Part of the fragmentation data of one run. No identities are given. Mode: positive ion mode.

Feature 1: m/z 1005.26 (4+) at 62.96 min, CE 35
681.29 (I=23) 782.18 (I=17) 810.10 (I=21) 917.27 (I=44) 918.18 (I=36) 923.59 (I=28) 947.81 (I=41) 1079.62 (I=26) 1080.80 (I=55) 1090.86 (I=43) 1091.89 (I=100) 1130.23 (I=19) 1141.50 (I=22) 1142.44 (I=35) 1227.30 (I=26) 1228.17 (I=36) 1384.17 (I=34) 1384.80 (I=17)

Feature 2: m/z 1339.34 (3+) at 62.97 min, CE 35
777.12 (I=10) 1045.10 (I=13) 1214.75 (I=13) 1370.88 (I=74) 1371.86 (I=24) 1384.06 (I=26) 1384.67 (I=15) 1420.69 (I=16) 1421.57 (I=28) 1434.44 (I=15) 1477.53 (I=42) 1478.41 (I=84) 1490.96 (I=33) 1491.84 (I=24) 1620.55 (I=51) 1621.51 (I=100) 1634.03 (I=18) 1634.71 (I=43)

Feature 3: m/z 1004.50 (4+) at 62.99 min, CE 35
519.08 (I=29) 681.32 (I=29) 776.18 (I=44) 843.32 (I=52) 919.04 (I=36) 931.10 (I=43) 985.72 (I=28) 986.53 (I=64) 1017.90 (I=36) 1045.84 (I=33) 1079.46 (I=83) 1080.32 (I=43) 1081.28 (I=75) 1081.89 (I=100) 1092.99 (I=35) 1129.94 (I=43) 1169.70 (I=78) 1371.14 (I=45)

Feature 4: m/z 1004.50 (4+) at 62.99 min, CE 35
868.30 (I=26) 868.92 (I=23) 895.17 (I=14) 909.08 (I=13) 918.08 (I=62) 923.34 (I=18) 985.27 (I=19) 1018.37 (I=14) 1035.50 (I=17) 1091.41 (I=79) 1092.16 (I=100) 1129.49 (I=16) 1141.52 (I=61) 1199.54 (I=22) 1227.49 (I=35) 1228.29 (I=18) 1233.79 (I=14) 1384.50 (I=18)

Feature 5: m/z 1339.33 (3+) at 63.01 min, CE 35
777.11 (I=12) 1214.59 (I=12) 1370.19 (I=14) 1371.29 (I=75) 1384.16 (I=23) 1420.44 (I=10) 1421.07 (I=23) 1421.90 (I=12) 1434.10 (I=14) 1477.54 (I=31) 1478.36 (I=74) 1490.81 (I=14) 1491.59 (I=16) 1620.34 (I=21) 1621.15 (I=100) 1621.93 (I=40) 1633.75 (I=17) 1634.56 (I=38)

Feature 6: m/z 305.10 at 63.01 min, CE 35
202.97 (I=100)

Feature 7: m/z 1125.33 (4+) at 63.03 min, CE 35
600.16 (I=7) 656.16 (I=9) 656.94 (I=16) 657.85 (I=5) 713.22 (I=12) 713.91 (I=24) 714.51 (I=35) 869.83 (I=7) 1023.89 (I=37) 1024.76 (I=5) 1061.99 (I=8) 1379.32 (I=19) 1426.56 (I=9) 1427.63 (I=7) 1534.61 (I=50) 1535.26 (I=71) 1536.02 (I=100) 1592.42 (I=13)

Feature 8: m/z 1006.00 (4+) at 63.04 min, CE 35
776.39 (I=20) 777.24 (I=23) 843.33 (I=25) 917.79 (I=19) 939.81 (I=19) 948.11 (I=21) 985.41 (I=32) 986.10 (I=70) 1045.29 (I=22) 1078.93 (I=37) 1081.05 (I=32) 1081.79 (I=100) 1092.35 (I=18) 1130.92 (I=67) 1169.43 (I=25) 1177.29 (I=18) 1228.10 (I=27) 1371.92 (I=19)

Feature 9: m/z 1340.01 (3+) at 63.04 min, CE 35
1369.95 (I=22) 1370.72 (I=31) 1371.43 (I=38) 1383.49 (I=40) 1384.39 (I=62) 1420.48 (I=15) 1421.32 (I=26) 1433.63 (I=23) 1434.47 (I=20) 1476.96 (I=18) 1477.85 (I=53) 1490.49 (I=27) 1491.41 (I=65) 1620.06 (I=35) 1621.01 (I=100) 1633.63 (I=47) 1634.24 (I=58) 1634.87 (I=30)

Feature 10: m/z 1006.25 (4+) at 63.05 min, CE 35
777.45 (I=20) 843.16 (I=10) 948.17 (I=46) 986.23 (I=82) 987.42 (I=10) 1019.58 (I=9) 1046.32 (I=16) 1079.52 (I=24) 1081.40 (I=100) 1082.15 (I=62) 1129.42 (I=40) 1130.45 (I=13) 1169.42 (I=33) 1170.08 (I=48) 1215.68 (I=14) 1216.43 (I=10) 1372.28 (I=9) 1385.60 (I=11)

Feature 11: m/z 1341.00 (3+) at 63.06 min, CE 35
629.04 (I=6) 777.08 (I=12) 1045.11 (I=12) 1130.90 (I=9) 1215.75 (I=9) 1371.09 (I=40) 1371.69 (I=28) 1372.35 (I=19) 1420.90 (I=11) 1421.64 (I=26) 1422.28 (I=10) 1477.67 (I=10) 1478.47 (I=60) 1479.36 (I=34) 1621.04 (I=31) 1621.93 (I=100) 1622.96 (I=9) 1635.54 (I=9)

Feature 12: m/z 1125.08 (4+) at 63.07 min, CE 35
600.18 (I=3) 656.22 (I=6) 657.17 (I=13) 704.82 (I=5) 713.05 (I=12) 713.81 (I=12) 714.47 (I=14) 870.08 (I=6) 1023.53 (I=16) 1024.21 (I=10) 1379.28 (I=10) 1425.54 (I=4) 1426.67 (I=7) 1427.60 (I=4) 1534.00 (I=7) 1535.16 (I=100) 1536.26 (I=19) 1592.41 (I=4)

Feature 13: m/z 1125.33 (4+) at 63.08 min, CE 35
600.42 (I=4) 648.06 (I=4) 656.60 (I=16) 657.42 (I=10) 713.69 (I=21) 714.35 (I=15) 715.05 (I=7) 1024.01 (I=25) 1378.56 (I=5) 1379.44 (I=12) 1426.67 (I=5) 1427.64 (I=7) 1534.10 (I=7) 1535.16 (I=100) 1535.94 (I=53) 1536.91 (I=3) 1592.01 (I=4) 1592.78 (I=5)

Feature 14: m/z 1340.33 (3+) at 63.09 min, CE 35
777.12 (I=11) 1044.07 (I=7) 1370.13 (I=7) 1370.96 (I=38) 1371.80 (I=19) 1383.57 (I=7) 1384.46 (I=23) 1420.55 (I=11) 1421.22 (I=9) 1421.84 (I=7) 1477.90 (I=65) 1478.75 (I=15) 1491.15 (I=20) 1491.92 (I=11) 1621.17 (I=100) 1633.68 (I=14) 1634.56 (I=20) 1635.33 (I=8)

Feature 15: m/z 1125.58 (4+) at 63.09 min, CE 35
600.10 (I=8) 656.99 (I=24) 705.37 (I=7) 714.09 (I=55) 715.02 (I=15) 870.54 (I=9) 1023.64 (I=8) 1024.25 (I=36) 1062.02 (I=5) 1379.29 (I=10) 1379.99 (I=7) 1426.48 (I=9) 1427.61 (I=14) 1428.70 (I=6) 1535.07 (I=89) 1535.76 (I=100) 1536.48 (I=61) 1592.47 (I=10)

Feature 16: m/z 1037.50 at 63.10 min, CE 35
709.21 (I=5) 839.38 (I=26) 857.24 (I=5) 875.24 (I=3) 889.49 (I=2) 933.45 (I=4) 983.48 (I=5) 1001.24 (I=100) 1018.76 (I=12) 1019.43 (I=91)

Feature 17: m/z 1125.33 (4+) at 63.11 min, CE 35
600.01 (I=5) 647.68 (I=3) 656.71 (I=8) 657.48 (I=6) 705.04 (I=6) 713.96 (I=31) 714.91 (I=5) 870.12 (I=6) 1023.84 (I=21) 1378.60 (I=4) 1379.47 (I=12) 1426.58 (I=3) 1427.56 (I=3) 1534.42 (I=14) 1535.45 (I=100) 1536.45 (I=12) 1591.98 (I=6) 1592.85 (I=4)

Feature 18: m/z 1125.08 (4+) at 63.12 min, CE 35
600.37 (I=7) 648.21 (I=7) 656.31 (I=12) 657.18 (I=27) 704.56 (I=9) 713.64 (I=52) 714.41 (I=26) 1023.67 (I=53) 1024.47 (I=6) 1061.86 (I=7) 1378.90 (I=22) 1379.74 (I=9) 1426.61 (I=13) 1427.58 (I=10) 1503.00 (I=7) 1534.60 (I=100) 1535.27 (I=99) 1535.93 (I=67)

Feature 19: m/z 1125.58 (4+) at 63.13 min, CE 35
600.50 (I=4) 648.10 (I=4) 656.50 (I=6) 657.25 (I=14) 657.93 (I=4) 705.21 (I=5) 713.59 (I=17) 714.43 (I=20) 1023.67 (I=6) 1024.40 (I=17) 1062.23 (I=4) 1378.87 (I=4) 1379.86 (I=7) 1426.64 (I=6) 1427.75 (I=7) 1534.68 (I=10) 1535.55 (I=100) 1536.42 (I=31)

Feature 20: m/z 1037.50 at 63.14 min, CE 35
691.36 (I=2) 821.61 (I=2) 839.23 (I=19) 875.27 (I=3) 933.17 (I=3) 983.32 (I=6) 1001.34 (I=72) 1019.27 (I=100)

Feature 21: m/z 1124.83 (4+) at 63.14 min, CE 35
599.25 (I=6) 656.10 (I=7) 656.95 (I=23) 657.88 (I=4) 704.49 (I=8) 713.51 (I=37) 714.36 (I=10) 1023.16 (I=19) 1024.04 (I=17) 1062.02 (I=5) 1378.52 (I=8) 1379.36 (I=10) 1426.67 (I=5) 1427.73 (I=5) 1534.02 (I=27) 1534.93 (I=100) 1535.96 (I=30) 1591.60 (I=7)

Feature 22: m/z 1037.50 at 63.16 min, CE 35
839.26 (I=16) 875.46 (I=2) 889.41 (I=2) 933.10 (I=3) 983.26 (I=6) 1001.20 (I=64) 1019.25 (I=100)

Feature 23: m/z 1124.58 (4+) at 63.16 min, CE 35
600.00 (I=4) 656.29 (I=5) 657.08 (I=13) 713.40 (I=22) 714.35 (I=22) 746.07 (I=3) 869.78 (I=4) 1023.57 (I=7) 1024.26 (I=13) 1379.14 (I=11) 1425.97 (I=3) 1426.90 (I=5) 1427.76 (I=4) 1502.64 (I=4) 1534.10 (I=13) 1535.01 (I=100) 1535.98 (I=37) 1592.11 (I=5)

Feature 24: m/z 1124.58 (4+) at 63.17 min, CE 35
600.05 (I=6) 657.10 (I=10) 657.88 (I=3) 705.00 (I=5) 713.51 (I=6) 714.26 (I=28) 870.16 (I=5) 1024.03 (I=26) 1062.05 (I=6) 1379.08 (I=5) 1379.86 (I=8) 1426.64 (I=4) 1427.60 (I=8) 1534.66 (I=15) 1535.52 (I=100) 1536.39 (I=41) 1592.50 (I=6) 1593.29 (I=4)

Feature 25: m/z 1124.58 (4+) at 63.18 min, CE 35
591.53 (I=7) 599.25 (I=10) 647.58 (I=9) 656.22 (I=9) 657.04 (I=22) 705.08 (I=11) 712.60 (I=11) 713.56 (I=17) 714.46 (I=25) 869.18 (I=7) 1023.60 (I=31) 1024.38 (I=10) 1379.38 (I=20) 1426.78 (I=15) 1534.48 (I=87) 1535.34 (I=100) 1536.31 (I=9) 1591.94 (I=9)

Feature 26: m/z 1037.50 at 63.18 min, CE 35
572.38 (I=2) 839.50 (I=3) 840.51 (I=18) 888.29 (I=2) 890.36 (I=6) 994.48 (I=3) 1002.26 (I=97) 1019.78 (I=10) 1020.41 (I=100)

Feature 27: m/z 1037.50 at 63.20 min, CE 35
840.27 (I=7) 858.20 (I=2) 984.10 (I=3) 1002.35 (I=68) 1020.24 (I=100)

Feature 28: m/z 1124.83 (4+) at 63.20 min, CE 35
656.04 (I=5) 656.90 (I=12) 704.49 (I=11) 713.18 (I=27) 714.12 (I=33) 714.95 (I=6) 1022.87 (I=10) 1023.56 (I=25) 1024.20 (I=9) 1061.55 (I=13) 1378.81 (I=12) 1425.65 (I=7) 1426.82 (I=9) 1427.76 (I=6) 1533.51 (I=9) 1534.50 (I=100) 1535.33 (I=89) 1591.92 (I=11)

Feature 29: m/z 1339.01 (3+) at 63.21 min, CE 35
628.93 (I=10) 777.05 (I=17) 1045.12 (I=12) 1130.90 (I=13) 1177.54 (I=7) 1214.93 (I=9) 1277.30 (I=7) 1370.70 (I=12) 1371.79 (I=100) 1384.45 (I=6) 1421.76 (I=50) 1478.46 (I=75) 1479.31 (I=35) 1492.55 (I=6) 1621.03 (I=47) 1621.77 (I=79) 1622.41 (I=43) 1635.20 (I=10)

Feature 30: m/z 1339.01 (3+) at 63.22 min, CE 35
1371.00 (I=46) 1371.85 (I=10) 1383.50 (I=29) 1384.15 (I=24) 1384.92 (I=22) 1419.97 (I=17) 1420.97 (I=35) 1434.10 (I=20) 1434.79 (I=12) 1477.50 (I=49) 1478.43 (I=39) 1490.17 (I=19) 1491.05 (I=47) 1491.88 (I=14) 1619.79 (I=18) 1620.94 (I=100) 1633.64 (I=45) 1634.43 (I=47)

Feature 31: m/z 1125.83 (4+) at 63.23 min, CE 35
600.13 (I=8) 656.71 (I=7) 657.47 (I=18) 705.52 (I=5) 713.80 (I=14) 714.53 (I=44) 1024.31 (I=29) 1025.32 (I=4) 1062.40 (I=8) 1379.52 (I=13) 1380.41 (I=8) 1427.62 (I=6) 1429.59 (I=5) 1535.60 (I=100) 1536.47 (I=82) 1537.93 (I=4) 1592.60 (I=6) 1593.54 (I=4)

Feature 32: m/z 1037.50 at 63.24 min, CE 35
840.28 (I=6) 984.38 (I=6) 994.39 (I=2) 1001.45 (I=4) 1002.38 (I=46) 1019.19 (I=3) 1020.31 (I=100)

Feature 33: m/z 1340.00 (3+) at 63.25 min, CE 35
776.92 (I=17) 1227.68 (I=19) 1370.50 (I=69) 1371.29 (I=52) 1383.46 (I=54) 1384.25 (I=61) 1420.64 (I=27) 1421.29 (I=32) 1434.13 (I=26) 1476.99 (I=33) 1477.90 (I=77) 1490.91 (I=61) 1491.68 (I=33) 1620.07 (I=47) 1620.81 (I=100) 1621.54 (I=28) 1633.50 (I=46) 1634.35 (I=92)

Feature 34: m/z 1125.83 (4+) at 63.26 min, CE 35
600.16 (I=7) 656.82 (I=18) 657.69 (I=10) 705.59 (I=7) 713.75 (I=14) 714.45 (I=36) 870.25 (I=10) 1023.68 (I=9) 1024.41 (I=34) 1379.48 (I=14) 1380.31 (I=11) 1427.07 (I=8) 1428.73 (I=7) 1534.92 (I=18) 1535.72 (I=87) 1536.42 (I=100) 1537.47 (I=8) 1593.15 (I=9)

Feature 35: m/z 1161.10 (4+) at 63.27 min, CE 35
836.64 (I=18) 837.46 (I=14) 886.67 (I=16) 887.49 (I=37) 936.68 (I=30) 937.50 (I=30) 972.60 (I=46) 973.32 (I=30) 973.92 (I=20) 1348.90 (I=72) 1349.86 (I=100) 1384.89 (I=23) 1385.87 (I=52) 1434.56 (I=15) 1435.51 (I=37) 1436.22 (I=15) 1485.29 (I=31) 1486.22 (I=16)

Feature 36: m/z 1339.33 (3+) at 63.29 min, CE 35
777.09 (I=12) 1045.23 (I=10) 1081.69 (I=5) 1131.16 (I=11) 1177.18 (I=6) 1215.62 (I=10) 1277.09 (I=6) 1371.44 (I=36) 1372.41 (I=47) 1421.49 (I=14) 1422.34 (I=22) 1478.53 (I=41) 1479.41 (I=56) 1572.95 (I=4) 1621.97 (I=100) 1622.92 (I=25) 1696.00 (I=5) 1754.54 (I=4)

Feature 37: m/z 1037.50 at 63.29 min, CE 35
839.35 (I=2) 841.17 (I=3) 862.88 (I=2) 891.26 (I=5) 935.24 (I=3) 985.47 (I=7) 1003.28 (I=43) 1019.62 (I=2) 1020.66 (I=11) 1021.39 (I=100)

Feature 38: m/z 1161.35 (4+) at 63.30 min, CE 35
779.56 (I=11) 837.34 (I=18) 879.45 (I=12) 886.98 (I=19) 887.77 (I=11) 923.27 (I=13) 936.57 (I=33) 937.53 (I=23) 972.59 (I=54) 973.38 (I=31) 1006.46 (I=13) 1348.96 (I=100) 1349.79 (I=51) 1384.88 (I=16) 1385.62 (I=17) 1435.36 (I=45) 1485.11 (I=21) 1542.41 (I=16)

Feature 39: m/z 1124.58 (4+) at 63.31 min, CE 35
599.68 (I=11) 600.52 (I=8) 655.52 (I=7) 656.42 (I=13) 657.38 (I=15) 713.39 (I=24) 714.18 (I=13) 869.32 (I=10) 1023.09 (I=9) 1023.99 (I=7) 1378.42 (I=21) 1379.16 (I=6) 1379.78 (I=7) 1426.01 (I=13) 1534.27 (I=59) 1534.99 (I=100) 1535.96 (I=16) 1591.49 (I=14)

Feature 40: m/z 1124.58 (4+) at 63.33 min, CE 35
648.05 (I=7) 655.78 (I=10) 656.63 (I=15) 657.40 (I=8) 713.63 (I=32) 715.24 (I=7) 745.90 (I=11) 819.11 (I=7) 869.48 (I=14) 1023.24 (I=30) 1024.12 (I=11) 1377.88 (I=6) 1378.70 (I=13) 1424.76 (I=6) 1426.43 (I=7) 1533.53 (I=28) 1534.59 (I=100) 1535.22 (I=53)

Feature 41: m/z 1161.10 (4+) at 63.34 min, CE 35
780.04 (I=26) 836.90 (I=16) 886.44 (I=22) 887.46 (I=29) 922.93 (I=16) 936.88 (I=58) 972.64 (I=41) 973.49 (I=35) 1348.71 (I=68) 1349.61 (I=100) 1384.72 (I=27) 1385.50 (I=54) 1386.42 (I=16) 1434.78 (I=40) 1435.43 (I=18) 1436.13 (I=15) 1484.85 (I=32) 1541.62 (I=18)

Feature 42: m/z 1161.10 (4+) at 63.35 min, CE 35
780.09 (I=10) 837.49 (I=18) 887.33 (I=21) 915.98 (I=10) 937.10 (I=32) 937.95 (I=16) 972.14 (I=11) 973.16 (I=47) 1348.67 (I=18) 1349.54 (I=100) 1350.66 (I=10) 1385.42 (I=35) 1386.19 (I=10) 1435.16 (I=25) 1436.05 (I=17) 1485.08 (I=14) 1485.91 (I=19) 1541.94 (I=12)

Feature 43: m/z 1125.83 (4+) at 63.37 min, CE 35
600.07 (I=4) 648.34 (I=4) 656.30 (I=4) 657.53 (I=11) 700.35 (I=3) 713.79 (I=12) 714.56 (I=21) 870.30 (I=5) 1023.81 (I=5) 1024.57 (I=17) 1062.29 (I=5) 1379.43 (I=7) 1380.23 (I=7) 1427.52 (I=3) 1428.54 (I=3) 1535.28 (I=18) 1536.25 (I=100) 1593.44 (I=5)

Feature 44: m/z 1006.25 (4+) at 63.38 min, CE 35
777.21 (I=17) 881.18 (I=11) 895.16 (I=9) 922.62 (I=8) 948.36 (I=34) 986.26 (I=55) 1045.29 (I=16) 1079.70 (I=30) 1081.14 (I=25) 1081.81 (I=100) 1083.70 (I=13) 1129.41 (I=25) 1130.89 (I=34) 1131.61 (I=24) 1169.92 (I=12) 1186.92 (I=11) 1215.26 (I=15) 1371.90 (I=11)

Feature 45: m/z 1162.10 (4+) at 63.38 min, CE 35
780.06 (I=25) 836.73 (I=9) 837.54 (I=18) 887.05 (I=37) 916.41 (I=12) 937.27 (I=33) 973.25 (I=59) 974.09 (I=19) 1349.08 (I=56) 1349.95 (I=100) 1350.98 (I=15) 1385.02 (I=21) 1385.81 (I=39) 1435.73 (I=60) 1485.59 (I=16) 1486.38 (I=15) 1542.54 (I=18) 1627.39 (I=9)

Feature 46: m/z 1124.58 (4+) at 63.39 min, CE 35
542.30 (I=15) 599.65 (I=21) 656.49 (I=24) 705.10 (I=9) 713.11 (I=35) 714.20 (I=19) 714.86 (I=8) 1023.34 (I=49) 1024.12 (I=15) 1378.69 (I=17) 1426.05 (I=12) 1426.84 (I=12) 1533.94 (I=100) 1534.72 (I=79) 1535.42 (I=37) 1536.17 (I=8) 1568.55 (I=9) 1591.28 (I=18)

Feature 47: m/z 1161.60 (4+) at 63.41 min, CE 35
779.72 (I=21) 836.65 (I=27) 837.33 (I=13) 886.71 (I=30) 936.20 (I=14) 936.91 (I=19) 937.69 (I=25) 973.03 (I=93) 974.07 (I=16) 1347.69 (I=15) 1348.40 (I=12) 1349.09 (I=100) 1349.78 (I=83) 1385.46 (I=39) 1434.49 (I=29) 1435.12 (I=21) 1484.95 (I=29) 1485.87 (I=16)

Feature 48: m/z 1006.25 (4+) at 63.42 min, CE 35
786.44 (I=11) 914.76 (I=13) 921.57 (I=11) 938.03 (I=10) 940.32 (I=16) 947.89 (I=42) 986.25 (I=100) 987.02 (I=13) 1045.44 (I=16) 1079.68 (I=15) 1081.49 (I=30) 1082.20 (I=50) 1129.72 (I=18) 1131.31 (I=18) 1169.85 (I=22) 1176.40 (I=10) 1215.49 (I=22) 1219.20 (I=34)

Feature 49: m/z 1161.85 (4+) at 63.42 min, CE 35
837.03 (I=28) 886.47 (I=16) 887.46 (I=41) 936.69 (I=41) 937.46 (I=54) 972.71 (I=49) 973.49 (I=57) 1348.34 (I=24) 1349.08 (I=63) 1349.78 (I=100) 1350.58 (I=37) 1384.91 (I=41) 1385.64 (I=40) 1434.55 (I=18) 1435.20 (I=48) 1436.00 (I=53) 1485.78 (I=27) 1542.46 (I=18)

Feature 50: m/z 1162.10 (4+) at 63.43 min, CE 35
837.09 (I=22) 837.80 (I=9) 886.97 (I=33) 936.61 (I=13) 937.35 (I=40) 938.29 (I=8) 972.81 (I=18) 973.66 (I=44) 1348.92 (I=37) 1349.88 (I=100) 1350.84 (I=8) 1385.40 (I=39) 1386.15 (I=17) 1435.40 (I=31) 1436.25 (I=22) 1485.44 (I=17) 1486.06 (I=11) 1542.34 (I=17)

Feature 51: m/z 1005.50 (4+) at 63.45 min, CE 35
781.34 (I=33) 917.89 (I=23) 922.97 (I=25) 930.39 (I=26) 985.64 (I=54) 986.42 (I=41) 1045.38 (I=23) 1080.03 (I=23) 1081.25 (I=75) 1091.41 (I=29) 1092.21 (I=59) 1129.35 (I=45) 1142.22 (I=100) 1199.14 (I=37) 1228.12 (I=69) 1229.03 (I=24) 1371.23 (I=26) 1384.24 (I=27)

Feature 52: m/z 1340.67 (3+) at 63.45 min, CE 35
629.08 (I=6) 777.06 (I=12) 1045.07 (I=8) 1130.60 (I=6) 1215.21 (I=10) 1371.01 (I=35) 1371.88 (I=38) 1384.64 (I=6) 1420.95 (I=14) 1421.77 (I=16) 1434.64 (I=8) 1478.05 (I=38) 1478.89 (I=36) 1620.57 (I=18) 1621.60 (I=100) 1634.58 (I=8) 1635.23 (I=7) 1753.83 (I=6)

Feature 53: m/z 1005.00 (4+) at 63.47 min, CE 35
604.38 (I=18) 749.37 (I=13) 810.37 (I=36) 841.44 (I=15) 867.54 (I=64) 908.50 (I=13) 918.20 (I=14) 922.39 (I=28) 941.60 (I=13) 983.61 (I=17) 1090.95 (I=42) 1091.84 (I=65) 1141.55 (I=100) 1184.46 (I=16) 1199.51 (I=25) 1227.03 (I=35) 1227.80 (I=45) 1383.46 (I=27)

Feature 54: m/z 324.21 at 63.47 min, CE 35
212.09 (I=3) 268.16 (I=100)

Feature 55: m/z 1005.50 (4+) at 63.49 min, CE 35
776.95 (I=22) 843.30 (I=27) 867.23 (I=30) 867.87 (I=38) 917.85 (I=70) 922.98 (I=27) 948.05 (I=29) 955.09 (I=24) 985.68 (I=61) 987.27 (I=26) 1081.74 (I=44) 1091.57 (I=64) 1092.38 (I=100) 1130.52 (I=28) 1141.39 (I=21) 1169.17 (I=56) 1218.35 (I=44) 1228.38 (I=39)

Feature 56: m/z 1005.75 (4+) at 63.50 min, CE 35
585.58 (I=14) 769.89 (I=13) 811.16 (I=13) 867.42 (I=14) 948.09 (I=47) 985.79 (I=31) 1044.76 (I=16) 1078.99 (I=62) 1081.39 (I=100) 1085.55 (I=15) 1091.60 (I=22) 1092.60 (I=21) 1130.24 (I=23) 1142.35 (I=45) 1169.39 (I=57) 1177.20 (I=17) 1199.46 (I=28) 1228.69 (I=23)

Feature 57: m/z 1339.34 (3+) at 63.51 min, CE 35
777.19 (I=21) 1130.64 (I=15) 1215.28 (I=14) 1370.54 (I=19) 1371.68 (I=100) 1384.23 (I=20) 1420.68 (I=13) 1421.63 (I=51) 1477.37 (I=15) 1478.09 (I=75) 1478.72 (I=61) 1479.42 (I=17) 1491.53 (I=17) 1620.53 (I=18) 1621.13 (I=93) 1621.74 (I=70) 1622.50 (I=18) 1635.52 (I=14)

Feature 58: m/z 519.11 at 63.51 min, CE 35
271.06 (I=100) 433.13 (I=21) 475.13 (I=3) 501.17 (I=4)

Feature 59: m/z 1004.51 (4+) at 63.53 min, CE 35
781.32 (I=20) 917.65 (I=20) 919.21 (I=16) 948.20 (I=20) 985.89 (I=86) 1079.63 (I=40) 1081.40 (I=100) 1091.78 (I=18) 1092.70 (I=54) 1130.48 (I=26) 1141.49 (I=18) 1142.51 (I=31) 1169.04 (I=16) 1169.68 (I=21) 1176.29 (I=17) 1215.14 (I=23) 1218.83 (I=15) 1228.04 (I=22)

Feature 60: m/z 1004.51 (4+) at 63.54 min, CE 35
781.67 (I=65) 867.68 (I=19) 914.28 (I=18) 917.80 (I=48) 922.83 (I=44) 947.97 (I=35) 985.70 (I=100) 987.32 (I=48) 1079.41 (I=21) 1080.30 (I=16) 1081.24 (I=36) 1082.25 (I=28) 1091.82 (I=61) 1092.70 (I=21) 1142.13 (I=60) 1168.66 (I=18) 1227.79 (I=98) 1228.89 (I=17)

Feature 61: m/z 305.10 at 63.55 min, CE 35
202.98 (I=100) 287.27 (I=5)

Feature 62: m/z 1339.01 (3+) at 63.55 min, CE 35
777.02 (I=16) 1045.16 (I=11) 1130.42 (I=8) 1131.20 (I=9) 1177.34 (I=8) 1214.82 (I=12) 1370.98 (I=47) 1371.84 (I=60) 1384.78 (I=12) 1420.89 (I=19) 1421.61 (I=34) 1477.64 (I=21) 1478.61 (I=100) 1491.82 (I=14) 1621.03 (I=85) 1621.92 (I=89) 1634.15 (I=12) 1635.03 (I=17)

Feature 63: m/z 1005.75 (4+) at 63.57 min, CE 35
625.27 (I=21) 628.09 (I=14) 843.67 (I=15) 857.04 (I=20) 868.99 (I=15) 918.12 (I=20) 985.84 (I=100) 987.09 (I=20) 1045.08 (I=21) 1079.39 (I=18) 1080.26 (I=17) 1081.24 (I=55) 1092.17 (I=36) 1169.25 (I=23) 1199.06 (I=21) 1227.04 (I=17) 1227.88 (I=26) 1278.25 (I=16)

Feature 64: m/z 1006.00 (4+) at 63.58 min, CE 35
695.23 (I=23) 824.54 (I=15) 869.15 (I=16) 923.02 (I=20) 923.91 (I=26) 985.99 (I=100) 987.27 (I=22) 1019.64 (I=16) 1063.16 (I=21) 1079.48 (I=18) 1081.15 (I=50) 1081.82 (I=42) 1091.66 (I=22) 1092.98 (I=21) 1129.52 (I=18) 1130.66 (I=21) 1169.27 (I=56) 1177.06 (I=22)

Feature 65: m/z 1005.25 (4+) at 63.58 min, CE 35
677.32 (I=27) 777.25 (I=21) 781.10 (I=52) 843.30 (I=45) 916.92 (I=25) 917.70 (I=31) 947.65 (I=68) 985.67 (I=34) 1018.54 (I=22) 1047.95 (I=33) 1091.60 (I=100) 1141.45 (I=21) 1199.03 (I=26) 1218.24 (I=22) 1227.41 (I=52) 1228.10 (I=21) 1284.50 (I=20) 1383.80 (I=21)

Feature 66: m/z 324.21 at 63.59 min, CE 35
212.15 (I=2) 268.17 (I=100)

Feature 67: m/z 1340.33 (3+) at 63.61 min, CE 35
629.09 (I=10) 777.20 (I=12) 1214.75 (I=12) 1370.55 (I=21) 1371.46 (I=54) 1384.13 (I=11) 1384.75 (I=15) 1420.90 (I=29) 1421.70 (I=14) 1434.00 (I=12) 1477.97 (I=66) 1478.79 (I=20) 1490.59 (I=11) 1491.22 (I=14) 1621.01 (I=100) 1621.88 (I=22) 1633.90 (I=14) 1634.73 (I=35)

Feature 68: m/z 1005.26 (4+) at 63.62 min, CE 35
695.14 (I=19) 713.40 (I=28) 867.43 (I=32) 914.30 (I=25) 917.63 (I=28) 923.06 (I=20) 984.89 (I=30) 985.55 (I=44) 1080.63 (I=20) 1091.37 (I=100) 1092.25 (I=31) 1141.28 (I=34) 1142.44 (I=53) 1198.70 (I=47) 1199.46 (I=22) 1227.06 (I=62) 1227.99 (I=60) 1383.99 (I=26)

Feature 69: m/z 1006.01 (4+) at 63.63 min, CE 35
677.36 (I=21) 777.40 (I=18) 857.29 (I=21) 872.92 (I=14) 914.81 (I=19) 923.52 (I=15) 940.13 (I=13) 965.72 (I=12) 986.09 (I=59) 987.13 (I=40) 1070.07 (I=12) 1079.33 (I=27) 1080.25 (I=18) 1081.49 (I=100) 1130.77 (I=43) 1169.04 (I=15) 1215.27 (I=14) 1371.07 (I=18)

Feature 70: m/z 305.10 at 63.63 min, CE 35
203.02 (I=100) 287.18 (I=4)

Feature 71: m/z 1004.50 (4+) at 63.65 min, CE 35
695.22 (I=74) 781.28 (I=30) 857.45 (I=37) 867.55 (I=29) 918.13 (I=29) 922.71 (I=31) 948.04 (I=69) 969.45 (I=34) 985.63 (I=72) 986.83 (I=60) 987.55 (I=41) 1079.41 (I=76) 1081.14 (I=86) 1081.81 (I=100) 1129.40 (I=64) 1134.28 (I=42) 1169.33 (I=80) 1215.42 (I=38)

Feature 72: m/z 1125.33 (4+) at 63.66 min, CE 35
599.60 (I=4) 648.42 (I=5) 656.61 (I=16) 705.36 (I=6) 713.89 (I=44) 714.82 (I=10) 870.11 (I=11) 1023.94 (I=29) 1024.86 (I=7) 1062.05 (I=10) 1379.00 (I=12) 1379.91 (I=14) 1380.99 (I=4) 1426.31 (I=7) 1427.82 (I=5) 1534.96 (I=87) 1535.93 (I=100) 1592.29 (I=5)

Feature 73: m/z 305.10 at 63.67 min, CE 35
202.96 (I=100) 287.31 (I=3)

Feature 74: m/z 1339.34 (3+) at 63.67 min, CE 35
776.73 (I=16) 1130.66 (I=12) 1370.56 (I=33) 1371.45 (I=49) 1384.45 (I=22) 1420.37 (I=10) 1421.00 (I=22) 1421.63 (I=20) 1433.86 (I=13) 1477.60 (I=36) 1478.44 (I=58) 1491.17 (I=20) 1492.13 (I=15) 1620.26 (I=17) 1621.11 (I=100) 1621.98 (I=27) 1634.11 (I=38) 1635.04 (I=24)

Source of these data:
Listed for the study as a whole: Petroselinum crispum, blank sample
MS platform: LTQ-FT (Thermo Fisher Scientific)
This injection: treatment: greenhouse grown, 15N labeled; tissue: shoot; organism: Petroselinum crispum; cultivar: Paramount
Data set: LC-MS analysis of parsley
